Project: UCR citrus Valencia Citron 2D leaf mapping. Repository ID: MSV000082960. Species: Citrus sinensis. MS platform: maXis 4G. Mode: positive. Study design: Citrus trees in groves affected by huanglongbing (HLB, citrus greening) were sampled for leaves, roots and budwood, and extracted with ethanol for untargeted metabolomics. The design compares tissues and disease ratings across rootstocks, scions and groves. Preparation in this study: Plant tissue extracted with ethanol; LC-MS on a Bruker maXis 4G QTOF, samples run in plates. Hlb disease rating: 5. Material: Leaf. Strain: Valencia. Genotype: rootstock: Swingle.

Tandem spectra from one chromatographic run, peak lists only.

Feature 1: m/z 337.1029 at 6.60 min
337.101 100
312.911 11
115.074 7
154.932 7
323.915 6
314.225 6
276.899 6
272.875 6
308.001 5
218.061 5
171.031 5
177.987 5
332.398 5
258.909 5
269.937 4
292.906 4
268.885 4
313.000 4
335.232 4
297.132 3
308.903 3
334.395 3
331.905 3

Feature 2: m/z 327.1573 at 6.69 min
327.155 100
160.088 18
213.055 17
229.051 14
316.892 13
263.118 12
137.012 12
254.053 12
285.108 11
77.002 11
225.089 11
259.915 11
217.052 10
296.936 10
324.904 10
84.958 10
259.104 10
239.070 10
101.070 9
286.997 9
298.913 9
302.932 9
290.905 8
297.104 8
311.165 8
325.150 8
253.096 8
201.029 8
203.070 7
256.885 7
175.033 7
241.039 7
230.091 6
269.146 6
280.134 6
222.007 6

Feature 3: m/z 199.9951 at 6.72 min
199.995 100
176.974 53
176.012 24
176.036 19
125.003 17
158.963 13
185.044 13
187.075 12
120.949 11
167.037 10
140.070 10
158.004 10
173.086 10
188.973 10
196.991 10
134.988 9
175.972 9
188.047 9
153.958 9
181.123 9
167.976 9
150.956 8
194.987 8
74.932 7
134.022 7

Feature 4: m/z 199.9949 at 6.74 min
199.997 100
176.981 26
125.001 22
177.052 19
153.977 15
159.042 15
181.989 12
189.097 12
130.047 11
155.969 10
157.971 10
76.926 10
176.045 10
158.005 9
177.951 9
197.055 9
168.955 8
188.977 8
174.983 7
196.987 6
181.970 5
184.186 5

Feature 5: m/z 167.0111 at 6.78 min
84.959 100
143.997 76
125.985 36
162.004 17
108.910 11
146.002 9
102.965 8
125.083 8
151.979 8
124.085 6
141.051 6
161.008 6
106.037 5
144.978 5

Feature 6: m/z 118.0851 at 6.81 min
118.086 100
98.986 10

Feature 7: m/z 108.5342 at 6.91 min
78.000 100
96.006 100
105.009 89
90.899 54

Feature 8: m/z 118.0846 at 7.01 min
118.084 100
111.018 10
96.997 7

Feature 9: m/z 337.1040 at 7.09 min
337.100 100
312.924 10
282.885 10
242.954 9
306.897 9
232.925 8
257.996 7
284.026 7
294.925 7
328.928 7
294.883 6
303.891 6
314.924 6
162.135 6
197.040 6
277.210 6
132.961 5
198.067 5
267.011 5
296.050 5
300.912 4
306.975 4
258.086 3
310.914 3

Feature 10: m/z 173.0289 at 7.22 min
150.012 100
149.945 13
138.950 11
133.924 10
132.014 10
170.856 8
151.018 7
149.989 7
145.008 6
151.967 6
153.949 5

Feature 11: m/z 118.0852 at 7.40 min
118.085 100
76.926 5

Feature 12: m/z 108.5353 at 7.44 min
98.510 100
87.004 26
96.009 24
87.506 9
97.734 5

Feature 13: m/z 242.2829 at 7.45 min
242.281 100
230.927 12
201.054 7
218.928 7
85.099 6
189.050 5
185.061 5
182.994 4
209.948 4
229.144 4
211.077 4
175.038 3
131.036 3
239.059 2

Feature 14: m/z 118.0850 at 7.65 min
118.087 100
117.976 8
118.118 8
117.110 6

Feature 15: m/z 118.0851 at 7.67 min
118.086 100
96.020 9

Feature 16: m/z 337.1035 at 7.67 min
337.104 100
303.165 12
302.906 10
260.910 9
278.909 9
300.891 9
235.863 8
246.114 8
290.898 8
303.886 8
231.900 8
294.902 8
134.065 7
297.088 7
330.912 7
330.937 7
308.901 7
272.881 7
294.874 7
312.902 6
326.923 6
206.924 6
239.063 6
137.072 6
284.883 6
276.953 5
277.204 5
245.114 5
281.124 5
297.025 5
173.078 5
309.904 5

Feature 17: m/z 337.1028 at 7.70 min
337.101 100
313.912 20
300.898 19
308.916 17
297.094 13
294.914 13
305.366 12
211.099 11
151.085 10
269.918 10
295.283 10
325.882 9
329.876 9
160.963 9
274.945 9
331.921 9
273.896 8
291.894 8
264.013 8
172.947 7
273.189 7
299.925 7
259.096 7
206.952 6
277.881 6
107.058 6
302.916 6
312.910 6
299.892 6
268.987 5
295.914 5
287.902 4

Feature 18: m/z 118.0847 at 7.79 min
118.085 100
100.028 6
100.114 5

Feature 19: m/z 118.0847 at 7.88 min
118.085 100
78.983 8

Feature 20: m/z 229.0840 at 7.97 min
229.083 100
159.048 15
213.053 12
175.037 8
214.064 7
145.103 6
112.898 5
117.990 5
147.952 4
189.036 4
211.056 4
217.073 4
204.951 4
214.031 4
184.969 4
112.047 4
202.981 4
158.996 3
200.968 3
96.043 3
200.921 3
116.003 3
184.083 3
206.060 3
208.099 3
201.087 2
173.052 2

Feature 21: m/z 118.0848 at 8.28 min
118.084 100
76.927 12
97.009 7

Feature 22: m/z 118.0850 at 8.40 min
118.084 100
100.023 6

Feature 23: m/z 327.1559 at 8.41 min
327.155 100
297.107 18
256.101 16
271.094 16
303.930 15
283.256 15
266.065 14
269.080 14
306.052 14
263.891 14
277.130 14
155.084 13
239.933 13
316.382 13
84.086 13
169.056 13
261.909 13
278.920 13
247.889 12
288.950 12
188.985 11
239.061 11
237.093 11
241.087 11
255.059 11
280.838 11
321.112 11
265.218 10
309.329 10
267.101 10
288.026 10
217.055 9
298.120 9
216.150 9
285.102 9
183.083 8

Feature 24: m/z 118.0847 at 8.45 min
118.085 100
74.936 4

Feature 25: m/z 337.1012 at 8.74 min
308.220 100
280.076 92
311.375 90
324.885 85
296.909 72
219.054 69
313.878 69
215.921 67
308.905 64
216.129 62
262.145 59
296.153 56
233.953 54
291.895 54
229.056 51
288.888 51
294.882 51
309.918 51
310.900 51
279.923 49
225.943 46
295.018 46
313.021 44
335.277 44
280.835 41
326.920 41
331.922 28

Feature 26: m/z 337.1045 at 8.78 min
337.102 100
311.883 18
288.937 15
284.929 12
294.919 11
140.971 10
308.940 9
268.957 9
270.910 9
299.899 9
290.919 8
309.060 8
229.006 8
275.946 8
248.942 8
332.802 7
214.863 7
272.908 7
305.082 7
316.135 7
245.116 7
309.904 7
311.974 7
258.892 6
273.878 6
308.907 6
310.839 4

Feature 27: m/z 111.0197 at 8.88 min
97.009 100
87.001 29
106.012 29
96.001 24
98.008 19
88.002 14
106.033 13
97.028 13
107.013 13
88.020 12
100.021 11
77.999 10
89.000 9
105.013 6

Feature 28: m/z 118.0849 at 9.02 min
118.084 100
117.959 14
118.121 11
116.969 3

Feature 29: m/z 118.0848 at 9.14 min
118.084 100
76.041 8

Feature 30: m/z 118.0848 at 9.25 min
118.084 100
98.983 5

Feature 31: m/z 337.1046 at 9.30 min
337.107 100
318.051 10
290.893 10
294.900 9
310.912 9
309.902 7
287.915 6

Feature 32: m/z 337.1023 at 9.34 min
337.102 100
308.898 17
310.892 14
123.038 13
259.874 12
332.851 11
298.065 11
329.896 10
293.924 10
320.291 10
175.146 9
248.943 9
186.932 9
311.853 9
243.095 8
311.078 8
311.973 8

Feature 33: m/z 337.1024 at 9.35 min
337.103 100
313.867 17
99.986 14
242.920 13
189.961 12
304.901 12
277.097 12
291.106 12
245.905 11
291.888 10
248.220 10
248.935 10
174.895 8
277.180 8
306.974 8
292.946 6
294.926 5

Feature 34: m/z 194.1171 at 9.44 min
194.117 100
161.035 14
152.085 14
182.936 14
188.969 13
182.044 11
170.953 10
133.068 8
190.914 8
121.988 8
98.972 7
187.966 7

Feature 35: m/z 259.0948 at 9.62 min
259.093 100
205.046 22
229.049 19
227.068 18
252.945 17
189.054 13
248.941 13
201.052 12
244.088 9
230.058 8
254.945 8
198.926 7
231.088 7
245.092 7
254.879 6
176.076 6
193.049 5
159.041 5
253.951 5
207.059 5
226.066 5
177.055 5
246.076 5
244.070 4
190.961 4
217.041 4
159.075 4
219.046 4
130.073 3
212.870 3
201.883 3
216.064 3
250.925 3
202.029 3
213.042 3
253.900 3

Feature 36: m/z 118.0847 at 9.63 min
118.084 100
96.995 12
76.925 7
104.937 5
113.960 4

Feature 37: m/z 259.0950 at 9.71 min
259.093 100
229.049 14
217.045 9
234.942 8
252.947 7
205.047 7
201.047 6
227.070 6
228.075 6
172.988 5
231.013 4
149.007 4
189.054 4
84.918 4
146.070 4
160.083 4
213.096 4
236.925 4
203.028 3
213.042 3
228.958 3
217.909 3
199.069 3
139.051 3
99.974 3
230.054 3
198.917 3
216.921 3
236.017 3
241.090 3
173.056 2
235.942 2
243.930 2
162.060 2
185.066 2
221.924 2

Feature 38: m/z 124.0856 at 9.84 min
124.086 100
115.960 4

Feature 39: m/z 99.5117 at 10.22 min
97.009 100
98.006 32
87.003 28
87.984 23
92.949 13

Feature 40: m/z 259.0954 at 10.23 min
259.093 100
227.067 24
229.047 15
205.049 14
217.045 10
189.053 9
231.109 7
230.050 6
242.090 6
217.087 6
175.112 6
241.941 6
249.932 5
234.944 5
193.991 5
201.053 4
229.162 4
228.998 4
146.953 4
161.058 4
202.067 4
243.060 4
215.032 4
232.068 4
244.053 4
216.922 3
221.151 3
252.956 3
155.084 3
251.910 3
255.878 3
244.866 3
228.076 3
244.079 3
215.124 3
205.883 2
